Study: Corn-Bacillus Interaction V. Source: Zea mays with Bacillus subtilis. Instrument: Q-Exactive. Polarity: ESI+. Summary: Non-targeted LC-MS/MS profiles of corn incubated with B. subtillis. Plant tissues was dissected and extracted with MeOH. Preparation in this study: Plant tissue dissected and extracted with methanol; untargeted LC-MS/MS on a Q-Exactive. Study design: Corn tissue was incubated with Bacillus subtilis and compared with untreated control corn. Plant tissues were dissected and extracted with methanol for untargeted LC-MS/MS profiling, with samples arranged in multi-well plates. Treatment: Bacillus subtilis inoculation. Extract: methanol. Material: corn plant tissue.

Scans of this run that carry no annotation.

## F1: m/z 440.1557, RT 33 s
120.081 | 100; 166.086 | 76; 121.084 | 11; 167.090 | 7; 131.050 | 4;
149.062 | 3; 140.070 | 2

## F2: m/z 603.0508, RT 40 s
263.007 | 100; 219.018 | 71; 244.997 | 69; 201.007 | 46; 415.018 | 35;
186.991 | 14; 173.012 | 14; 175.028 | 13; 237.028 | 12; 264.011 | 9;
155.001 | 8; 205.002 | 7; 226.986 | 7; 371.029 | 7; 416.022 | 7;
157.017 | 6; 182.996 | 6; 246.000 | 6; 220.021 | 5; 433.029 | 5;
397.008 | 4; 327.038 | 4

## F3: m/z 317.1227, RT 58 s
317.120 | 100; 155.068 | 44; 86.097 | 25; 185.045 | 16; 152.034 | 16;
132.103 | 14; 159.078 | 7; 143.119 | 5; 200.141 | 5; 141.068 | 5;
187.074 | 5; 267.885 | 4; 290.361 | 4; 116.072 | 4; 127.040 | 4;
139.040 | 3; 159.127 | 3; 160.039 | 3; 272.038 | 3; 189.125 | 3;
98.067 | 3

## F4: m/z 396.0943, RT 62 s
396.091 | 100; 234.041 | 14; 368.072 | 10; 185.045 | 8; 177.057 | 7;
350.059 | 7; 219.021 | 6; 237.030 | 6; 124.049 | 2; 270.294 | 2;
235.059 | 2; 369.076 | 2; 248.026 | 2; 145.029 | 2; 109.902 | 2;
127.922 | 2

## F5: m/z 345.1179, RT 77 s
183.063 | 100; 164.037 | 71; 345.122 | 48; 183.029 | 29; 144.068 | 21;
185.045 | 20; 161.095 | 18; 85.029 | 18; 127.040 | 14; 86.097 | 12;
165.039 | 7; 84.961 | 7; 145.051 | 7; 182.047 | 6; 184.069 | 6;
136.040 | 5; 97.030 | 4; 167.108 | 4; 91.925 | 3; 82.091 | 3

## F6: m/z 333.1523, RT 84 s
333.152 | 100; 86.097 | 11; 171.101 | 3; 137.061 | 1; 87.100 | 1;
177.056 | 1; 153.057 | 1

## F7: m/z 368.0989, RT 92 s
147.044 | 100; 169.013 | 20; 148.047 | 11; 207.063 | 11; 162.055 | 10;
119.051 | 6; 208.061 | 6; 165.055 | 5; 171.104 | 5; 123.009 | 4;
190.053 | 4; 207.103 | 4; 185.045 | 3; 130.088 | 3; 141.020 | 3;
333.062 | 2

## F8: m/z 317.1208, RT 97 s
277.129 | 100; 302.124 | 54; 317.125 | 29; 259.119 | 22; 86.097 | 17;
231.080 | 9; 179.073 | 9; 173.131 | 8; 233.142 | 7; 171.152 | 4;
199.183 | 4; 203.055 | 4; 85.029 | 3; 157.088 | 3; 155.070 | 3;
185.044 | 3; 88.040 | 2; 132.046 | 2; 145.051 | 2; 284.115 | 2;
199.145 | 2; 254.914 | 2

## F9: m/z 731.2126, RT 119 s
178.050 | 100; 194.045 | 40; 166.050 | 35; 196.060 | 27; 212.055 | 20;
150.055 | 10; 179.053 | 10; 197.064 | 3; 195.048 | 2

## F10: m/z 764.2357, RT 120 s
194.045 | 100; 166.050 | 92; 212.055 | 67; 195.048 | 11; 167.053 | 8;
213.059 | 7; 85.028 | 5; 138.055 | 5; 110.060 | 3; 123.044 | 3;
294.027 | 2; 95.049 | 2; 127.039 | 2

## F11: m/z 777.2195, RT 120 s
194.045 | 100; 224.055 | 95; 166.050 | 88; 196.060 | 59; 212.055 | 39;
242.066 | 21; 225.059 | 13; 181.037 | 12; 195.048 | 11; 167.053 | 8;
197.064 | 6; 153.054 | 5; 137.047 | 5; 123.044 | 5; 110.060 | 4;
138.055 | 4; 213.059 | 4; 95.049 | 3; 243.069 | 3; 122.060 | 2;
164.034 | 2

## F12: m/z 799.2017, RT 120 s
426.101 | 100; 185.042 | 80; 231.047 | 48; 427.104 | 21; 203.053 | 18;
396.090 | 15; 191.055 | 14; 186.046 | 5; 409.099 | 4; 232.051 | 3;
495.083 | 3; 218.043 | 3; 169.047 | 3; 397.093 | 3; 266.982 | 3;
246.037 | 3; 209.985 | 3; 166.050 | 2; 428.108 | 2; 190.047 | 2

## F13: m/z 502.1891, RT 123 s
211.097 | 100; 167.070 | 48; 181.086 | 42; 212.100 | 14; 149.060 | 12;
113.023 | 7; 239.055 | 6; 168.074 | 5; 86.097 | 5; 161.060 | 4;
109.028 | 4; 182.092 | 4; 127.040 | 4; 195.104 | 3; 193.088 | 3;
163.077 | 3; 121.066 | 3; 95.014 | 3; 151.041 | 3; 84.960 | 2;
108.045 | 2

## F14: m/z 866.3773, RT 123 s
493.281 | 100; 494.284 | 36; 105.070 | 22; 98.098 | 8; 265.090 | 8;
251.075 | 7; 155.120 | 5; 493.215 | 5; 214.195 | 3; 169.135 | 3;
224.058 | 3; 97.030 | 3; 476.261 | 3; 229.205 | 3; 122.028 | 3;
84.081 | 3; 85.029 | 3; 219.068 | 2; 495.296 | 2

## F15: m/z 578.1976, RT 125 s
203.081 | 100; 157.076 | 28; 342.145 | 27; 204.085 | 15; 325.118 | 13;
578.190 | 8; 214.071 | 7; 140.071 | 7; 343.149 | 6; 130.067 | 5;
203.055 | 4; 150.055 | 3; 138.055 | 3; 145.076 | 3; 158.080 | 3;
326.121 | 3; 531.229 | 3; 267.113 | 2; 307.109 | 2

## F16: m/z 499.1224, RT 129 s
330.109 | 100; 167.070 | 50; 315.086 | 44; 217.086 | 31; 331.114 | 28;
383.150 | 26; 351.123 | 14; 343.118 | 11; 107.049 | 11; 247.097 | 11;
323.129 | 11; 316.090 | 11; 291.102 | 10; 205.089 | 9; 401.167 | 8;
384.159 | 8; 352.134 | 6; 336.104 | 6; 168.075 | 5; 263.107 | 5;
269.085 | 5; 216.030 | 3

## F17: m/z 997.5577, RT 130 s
493.281 | 100; 494.284 | 33; 265.086 | 15; 155.118 | 8; 505.280 | 8;
229.202 | 6; 464.254 | 5; 251.070 | 5; 98.096 | 4; 450.239 | 4;
495.287 | 3; 214.191 | 3; 476.255 | 3; 506.284 | 3; 266.089 | 3;
119.049 | 2; 100.076 | 2; 419.197 | 2

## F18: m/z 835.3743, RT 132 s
493.281 | 100; 494.284 | 36; 265.086 | 15; 155.118 | 9; 229.202 | 6;
251.070 | 5; 464.255 | 5; 98.096 | 5; 495.287 | 4; 450.238 | 4;
214.191 | 3; 119.049 | 3; 100.076 | 3; 112.112 | 2; 322.144 | 2;
120.057 | 2; 476.254 | 2; 266.089 | 2; 465.259 | 2

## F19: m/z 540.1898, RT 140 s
209.081 | 100; 149.060 | 40; 177.055 | 33; 181.086 | 30; 121.065 | 15;
153.091 | 15; 210.084 | 13; 93.034 | 12; 106.041 | 8; 223.042 | 7;
125.060 | 7; 178.058 | 4; 150.063 | 4; 182.089 | 4; 167.070 | 3;
191.070 | 3; 151.075 | 2; 91.054 | 2; 93.070 | 2

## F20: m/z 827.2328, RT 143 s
409.098 | 100; 379.088 | 42; 185.042 | 36; 231.048 | 34; 410.103 | 33;
440.117 | 29; 169.047 | 29; 246.037 | 28; 157.047 | 18; 113.021 | 17;
141.052 | 15; 97.026 | 14; 96.018 | 14; 230.042 | 13; 186.050 | 13;
128.045 | 13; 125.021 | 12; 95.010 | 12; 127.037 | 11; 158.055 | 10;
380.092 | 9; 260.053 | 9

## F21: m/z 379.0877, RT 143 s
169.047 | 100; 141.052 | 61; 97.026 | 57; 95.010 | 55; 113.021 | 54;
96.018 | 50; 157.047 | 47; 127.037 | 39; 125.021 | 37; 128.045 | 21;
379.090 | 21; 83.011 | 19; 139.037 | 16; 114.029 | 14; 186.050 | 14;
158.055 | 13; 203.053 | 12; 216.027 | 11; 156.040 | 10; 185.042 | 9;
107.011 | 8; 151.037 | 8

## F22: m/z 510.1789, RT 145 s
209.081 | 100; 177.055 | 37; 149.060 | 35; 181.086 | 28; 210.084 | 15;
153.091 | 15; 121.065 | 14; 93.034 | 11; 125.061 | 7; 106.042 | 7;
181.050 | 7; 193.035 | 6; 147.046 | 4; 178.061 | 4; 182.091 | 4;
137.061 | 3; 85.029 | 2; 151.077 | 2

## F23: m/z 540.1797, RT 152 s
209.081 | 100; 149.060 | 38; 181.086 | 34; 177.055 | 33; 121.065 | 14;
153.093 | 14; 210.084 | 13; 93.034 | 11; 106.041 | 10; 307.107 | 10;
125.060 | 7; 178.060 | 4; 289.100 | 4; 150.065 | 4; 349.123 | 4;
91.055 | 4; 223.046 | 4; 211.099 | 4; 167.072 | 4; 93.071 | 3;
153.080 | 3; 361.088 | 2

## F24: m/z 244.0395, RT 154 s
198.007 | 100; 179.997 | 21; 216.022 | 13; 86.097 | 6; 199.013 | 6;
197.015 | 4; 221.027 | 4; 167.108 | 3; 121.102 | 2; 123.082 | 2

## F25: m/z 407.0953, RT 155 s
271.042 | 100; 407.095 | 46; 159.042 | 26; 227.053 | 20; 128.107 | 17;
86.097 | 15; 287.196 | 10; 272.045 | 9; 363.104 | 9; 167.032 | 8;
136.077 | 6; 247.098 | 5; 185.045 | 4; 249.164 | 4; 196.099 | 4;
271.014 | 4; 185.167 | 4; 120.082 | 3

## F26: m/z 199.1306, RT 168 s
128.951 | 100; 146.961 | 74; 199.131 | 48; 158.962 | 36; 135.945 | 36;
153.956 | 27; 125.003 | 26; 88.969 | 21; 158.003 | 16; 140.071 | 14;
100.076 | 13; 125.961 | 12; 176.974 | 12; 131.974 | 12; 106.992 | 11;
107.951 | 11; 176.016 | 8; 114.973 | 7; 81.071 | 6; 121.103 | 6;
123.118 | 6; 155.977 | 5

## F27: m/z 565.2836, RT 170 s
403.230 | 100; 331.209 | 45; 565.284 | 29; 404.234 | 25; 332.213 | 8;
403.156 | 3; 405.243 | 3; 331.174 | 3; 403.063 | 2

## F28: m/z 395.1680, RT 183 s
233.115 | 100; 395.167 | 36; 234.118 | 15; 235.131 | 8; 127.041 | 8;
85.029 | 7; 97.030 | 5; 287.206 | 5; 185.044 | 4; 191.109 | 4;
335.033 | 3; 293.021 | 3; 241.198 | 2; 105.019 | 2; 109.029 | 2

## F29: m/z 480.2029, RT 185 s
177.055 | 100; 121.066 | 35; 295.102 | 23; 312.123 | 22; 175.042 | 21;
145.030 | 20; 127.039 | 20; 107.049 | 17; 149.062 | 14; 209.084 | 14;
432.189 | 14; 89.061 | 11; 201.057 | 11; 178.061 | 11; 103.040 | 11;
325.112 | 10; 163.062 | 10; 85.029 | 10; 145.051 | 10; 307.098 | 8;
147.046 | 6; 192.068 | 5

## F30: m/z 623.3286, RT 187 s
461.272 | 100; 389.251 | 61; 623.328 | 59; 462.276 | 29; 551.305 | 14;
390.254 | 13; 552.317 | 6; 281.178 | 5; 121.030 | 2; 572.230 | 2

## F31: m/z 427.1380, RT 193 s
427.137 | 100; 232.932 | 15; 127.041 | 10; 265.145 | 4; 232.911 | 3;
97.029 | 3; 250.942 | 3; 336.891 | 3; 145.052 | 3; 105.019 | 3;
395.114 | 3; 127.031 | 2; 173.061 | 2; 199.810 | 2

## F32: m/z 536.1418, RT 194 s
166.050 | 100; 149.023 | 16; 151.039 | 15; 194.045 | 14; 167.054 | 10;
109.029 | 6; 95.050 | 5; 127.041 | 4; 81.034 | 4; 122.062 | 4;
89.061 | 4; 123.045 | 4; 195.053 | 4; 208.062 | 4; 138.056 | 3;
97.029 | 2; 151.028 | 2

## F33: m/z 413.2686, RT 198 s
191.070 | 100; 413.275 | 25; 131.050 | 8; 251.132 | 6; 192.076 | 6;
217.123 | 6; 281.272 | 6; 89.061 | 5; 97.065 | 5; 205.248 | 5;
334.838 | 5; 301.146 | 5

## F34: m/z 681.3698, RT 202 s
681.370 | 100; 519.314 | 100; 447.292 | 76; 520.318 | 32; 609.343 | 31;
448.296 | 23; 610.363 | 13; 335.147 | 4; 310.871 | 4; 296.327 | 3;
113.986 | 3

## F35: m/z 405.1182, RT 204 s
331.081 | 100; 405.118 | 52; 332.084 | 21; 315.055 | 16; 86.097 | 12;
316.062 | 9; 227.179 | 4; 289.218 | 4; 105.071 | 3; 180.105 | 3;
270.055 | 3; 85.029 | 3; 109.102 | 2; 279.016 | 2; 148.808 | 2;
127.039 | 2

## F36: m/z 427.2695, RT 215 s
427.268 | 100; 147.044 | 36; 232.932 | 22; 250.943 | 16; 140.071 | 4;
380.904 | 4; 314.684 | 4; 179.202 | 3

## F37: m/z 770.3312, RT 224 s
205.047 | 100; 511.284 | 29; 623.289 | 18; 640.341 | 14; 170.102 | 14;
262.257 | 13; 624.289 | 7; 147.045 | 7; 429.160 | 7; 272.121 | 6;
277.219 | 6; 409.262 | 6; 231.046 | 6; 186.078 | 6; 334.221 | 5;
352.236 | 5; 81.071 | 5; 175.038 | 4; 113.097 | 4; 408.265 | 4;
520.258 | 4; 512.296 | 4

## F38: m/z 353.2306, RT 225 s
353.230 | 100; 147.044 | 13; 230.140 | 4; 308.906 | 2; 119.051 | 1;
321.079 | 1; 335.223 | 1; 124.088 | 1; 148.089 | 1; 271.099 | 1;
231.146 | 1

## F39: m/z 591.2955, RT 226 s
278.190 | 100; 279.198 | 24; 233.133 | 23; 122.028 | 12; 105.070 | 6;
109.102 | 5; 173.119 | 5; 117.071 | 5; 91.055 | 4; 444.246 | 4;
141.050 | 4; 203.054 | 4; 568.323 | 3; 232.024 | 3; 221.753 | 3;
76.018 | 3

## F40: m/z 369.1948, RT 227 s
124.087 | 100; 147.044 | 42; 369.194 | 32; 269.110 | 16; 351.188 | 10;
181.051 | 5; 119.050 | 5; 339.128 | 5; 333.178 | 5; 123.043 | 5;
229.078 | 4; 138.054 | 4; 167.017 | 3; 97.048 | 3

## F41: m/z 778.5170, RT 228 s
117.091 | 100; 175.133 | 38; 147.044 | 37; 184.074 | 34; 233.175 | 19;
115.077 | 16; 447.355 | 10; 371.118 | 8; 291.222 | 4; 118.096 | 4;
101.097 | 3; 473.201 | 3; 99.081 | 3; 176.138 | 2; 86.097 | 2;
199.858 | 2; 278.323 | 2; 650.226 | 2; 141.088 | 2

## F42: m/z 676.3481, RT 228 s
529.294 | 100; 170.100 | 49; 530.296 | 37; 272.119 | 34; 277.216 | 18;
426.266 | 17; 511.280 | 15; 273.125 | 13; 231.043 | 12; 583.304 | 10;
601.327 | 9; 334.226 | 8; 111.082 | 8; 409.259 | 8; 640.341 | 8;
531.307 | 8; 165.130 | 8; 171.105 | 7; 95.087 | 7; 427.277 | 6;
103.040 | 6; 352.236 | 6

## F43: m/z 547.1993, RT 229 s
147.044 | 100; 383.150 | 37; 384.152 | 12; 119.049 | 12; 229.090 | 8;
167.073 | 7; 148.050 | 7; 368.132 | 7; 231.106 | 7; 291.105 | 6;
351.128 | 6; 107.050 | 6; 91.055 | 4; 353.109 | 3; 263.109 | 3;
323.132 | 3; 307.100 | 2

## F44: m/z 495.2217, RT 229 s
331.081 | 100; 333.167 | 55; 495.220 | 30; 334.170 | 14; 315.050 | 9;
331.044 | 5; 316.062 | 5; 383.250 | 4; 109.102 | 4; 333.131 | 3;
270.055 | 3

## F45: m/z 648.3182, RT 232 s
501.263 | 100; 285.126 | 39; 502.268 | 34; 162.024 | 29; 179.049 | 27;
483.252 | 22; 233.059 | 20; 291.200 | 18; 380.233 | 16; 76.023 | 16;
573.296 | 16; 231.047 | 15; 398.244 | 11; 348.205 | 11; 116.018 | 10;
484.265 | 10; 212.112 | 8; 308.093 | 7; 337.188 | 6; 177.035 | 5;
109.103 | 5; 648.322 | 5

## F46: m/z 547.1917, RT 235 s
147.044 | 100; 383.150 | 44; 352.056 | 40; 201.053 | 15; 353.066 | 13;
384.152 | 12; 119.050 | 10; 231.105 | 10; 167.073 | 8; 353.107 | 8;
187.039 | 7; 351.130 | 7; 148.048 | 4; 218.058 | 4; 184.074 | 4;
368.131 | 4; 319.099 | 3; 107.050 | 3; 263.110 | 3; 229.089 | 3;
336.104 | 3; 323.133 | 3

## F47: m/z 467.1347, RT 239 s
105.070 | 100; 121.066 | 14; 106.074 | 9; 119.050 | 3; 91.054 | 2;
194.939 | 2; 362.353 | 2

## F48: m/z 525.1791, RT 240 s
147.044 | 100; 207.066 | 36; 329.108 | 29; 181.052 | 22; 333.134 | 21;
179.071 | 19; 331.081 | 18; 119.050 | 16; 148.049 | 13; 330.111 | 11;
329.069 | 7; 361.133 | 5; 102.092 | 5; 91.055 | 5; 273.116 | 4;
301.112 | 4; 330.076 | 3; 208.072 | 3; 483.233 | 3; 181.088 | 3;
167.072 | 3; 299.057 | 3

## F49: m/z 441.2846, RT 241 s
441.282 | 100; 271.047 | 10; 232.931 | 5; 119.087 | 4; 250.941 | 3;
244.753 | 3; 308.978 | 3; 90.977 | 3; 289.214 | 3; 186.839 | 2

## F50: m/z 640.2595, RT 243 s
640.258 | 100; 312.051 | 37; 351.184 | 31; 369.203 | 18; 385.178 | 18;
147.046 | 10; 219.032 | 10; 255.032 | 9; 294.042 | 7; 268.064 | 6;
140.070 | 6; 330.065 | 6; 199.043 | 6; 222.059 | 6; 333.176 | 5;
623.243 | 5; 201.021 | 5; 560.560 | 5; 245.031 | 5; 606.810 | 5;
272.768 | 5; 476.486 | 5

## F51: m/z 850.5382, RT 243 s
131.070 | 100; 117.092 | 12; 575.516 | 11; 103.076 | 10; 132.075 | 8;
189.115 | 4; 447.357 | 3; 147.046 | 3; 573.494 | 2; 81.071 | 2;
85.065 | 2; 427.520 | 2; 95.087 | 2; 427.452 | 2

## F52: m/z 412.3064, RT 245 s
182.154 | 100; 412.306 | 80; 183.160 | 12; 109.102 | 8; 209.139 | 3;
90.978 | 3; 254.179 | 3; 137.098 | 3; 147.046 | 2; 125.097 | 2;
83.087 | 2; 280.937 | 2

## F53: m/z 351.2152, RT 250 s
351.215 | 100; 321.112 | 17; 230.140 | 13; 319.098 | 11; 90.977 | 10;
289.090 | 9; 293.121 | 6; 261.095 | 5; 320.107 | 5; 191.073 | 5;
233.099 | 4; 329.133 | 3; 291.104 | 2; 161.062 | 2; 214.071 | 2;
306.092 | 2; 278.098 | 2; 285.143 | 1; 80.949 | 1; 290.096 | 1;
205.103 | 1; 123.118 | 1

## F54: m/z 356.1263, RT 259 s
147.044 | 100; 90.977 | 14; 148.048 | 12; 220.935 | 11; 119.049 | 8;
279.100 | 4; 288.927 | 4; 251.110 | 4; 262.088 | 3; 311.131 | 3;
209.084 | 2

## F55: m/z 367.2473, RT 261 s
367.246 | 100; 275.203 | 12; 81.070 | 10; 293.215 | 7; 90.977 | 6;
276.207 | 4; 109.102 | 4; 131.087 | 4; 202.109 | 4; 107.086 | 4;
326.664 | 4; 159.120 | 4; 111.082 | 4

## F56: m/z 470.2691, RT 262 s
161.060 | 100; 193.086 | 44; 278.190 | 35; 133.067 | 32; 105.070 | 24;
103.040 | 21; 162.065 | 12; 279.197 | 7; 81.070 | 4; 233.135 | 4;
225.224 | 4; 103.034 | 3; 146.098 | 3; 219.226 | 3; 153.130 | 3;
106.074 | 3

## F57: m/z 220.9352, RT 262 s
90.977 | 100; 149.024 | 50; 178.123 | 40; 119.049 | 38; 163.039 | 32;
135.046 | 17; 163.076 | 16; 91.055 | 14; 177.057 | 11; 180.068 | 10;
133.103 | 4; 111.970 | 4; 175.150 | 4; 109.102 | 3; 198.980 | 3;
157.975 | 3; 119.086 | 3; 121.102 | 3; 93.071 | 3; 107.086 | 3;
149.061 | 2; 153.981 | 2

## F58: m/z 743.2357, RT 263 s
147.044 | 100; 167.070 | 37; 181.050 | 29; 415.139 | 24; 387.144 | 24;
233.081 | 16; 119.049 | 12; 148.048 | 10; 201.055 | 10; 261.075 | 9;
107.049 | 7; 416.144 | 6; 388.148 | 4; 91.054 | 4; 205.089 | 4;
168.076 | 3; 601.524 | 3; 229.054 | 3; 447.356 | 2

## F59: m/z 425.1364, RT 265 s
425.137 | 100; 147.044 | 33; 167.070 | 13; 239.023 | 11; 257.034 | 7;
119.051 | 5; 107.049 | 5; 90.977 | 4; 187.076 | 4; 220.935 | 4;
148.049 | 3; 232.933 | 3; 91.055 | 2; 288.926 | 1; 250.942 | 1;
168.076 | 1; 221.016 | 1; 195.035 | 1; 240.029 | 1; 362.888 | 1;
107.044 | 1; 217.088 | 1

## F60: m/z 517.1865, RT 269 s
147.044 | 100; 353.138 | 31; 119.051 | 12; 321.116 | 10; 148.049 | 9;
137.061 | 8; 354.148 | 4; 261.094 | 4; 299.066 | 3; 311.317 | 3;
307.103 | 3; 96.131 | 2; 277.168 | 2

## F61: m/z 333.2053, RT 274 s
333.209 | 100; 128.954 | 12; 135.004 | 9; 149.950 | 7; 90.978 | 7;
137.061 | 7; 81.070 | 7; 123.118 | 7; 315.201 | 6; 91.983 | 6;
96.858 | 6; 182.990 | 6; 88.019 | 5

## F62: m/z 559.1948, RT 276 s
161.060 | 100; 193.086 | 61; 133.065 | 21; 395.154 | 14; 107.050 | 13;
191.073 | 13; 162.065 | 11; 105.071 | 10; 215.071 | 10; 288.925 | 8;
559.203 | 4; 149.061 | 4; 194.092 | 3; 115.056 | 3; 220.938 | 3;
447.353 | 3; 133.087 | 2; 271.178 | 2; 178.063 | 2

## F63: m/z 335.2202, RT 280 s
136.052 | 100; 335.219 | 84; 124.112 | 26; 123.118 | 12; 242.143 | 7;
95.087 | 6; 137.058 | 4; 81.070 | 4; 162.070 | 2
